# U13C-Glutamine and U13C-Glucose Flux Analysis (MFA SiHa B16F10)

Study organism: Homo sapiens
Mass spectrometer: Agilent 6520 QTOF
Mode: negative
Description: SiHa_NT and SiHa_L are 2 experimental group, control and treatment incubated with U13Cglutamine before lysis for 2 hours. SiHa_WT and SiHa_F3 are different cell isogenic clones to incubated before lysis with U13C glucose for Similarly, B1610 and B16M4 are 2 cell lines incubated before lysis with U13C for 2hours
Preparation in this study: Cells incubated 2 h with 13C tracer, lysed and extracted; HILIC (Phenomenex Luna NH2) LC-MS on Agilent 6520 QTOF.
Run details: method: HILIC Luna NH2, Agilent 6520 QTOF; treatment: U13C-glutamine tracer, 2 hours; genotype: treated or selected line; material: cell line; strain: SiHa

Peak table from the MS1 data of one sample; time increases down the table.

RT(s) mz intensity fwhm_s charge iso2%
2044 249.028 2.0e3 11 - -
2044 325.029 1.8e3 48 - -
2044 456.832 1.2e3 45 - -
2046 176.929 1.2e3 69 - -
2047 291.097 1.1e3 11 - -
2050 208.072 2.3e3 23 - -
2051 261.058 1.2e3 19 - -
2051 434.971 1.0e3 76 - -
2051 214.912 9.5e2 26 - -
2056 288.911 1.6e3 11 - -
2056 332.270 1.3e3 51 - -
2056 318.149 1.0e3 49 - -
2057 318.145 9.7e2 26 - -
2059 138.938 1.0e3 54 - -
2060 194.936 2.8e3 54 - -
2060 270.881 1.3e3 68 - -
2060 456.827 1.1e3 6 - -
2062 418.077 9.4e2 63 - -
2064 465.159 1.6e3 27 - -
2064 409.242 1.2e3 27 - -
2071 291.099 1.2e3 23 - -
2075 289.060 2.5e3 33 - -
2078 397.864 1.3e3 7 - -
2078 284.268 9.5e2 57 - -
2081 266.150 1.2e3 25 - -
2083 120.038 1.3e3 54 - -
2083 334.143 1.0e3 7 - -
2087 443.132 1.4e3 42 - -
2087 414.871 1.2e3 50 - -
2087 209.068 9.7e2 11 - -
2092 233.049 1.8e3 5 - -
2092 212.077 9.4e2 10 - -
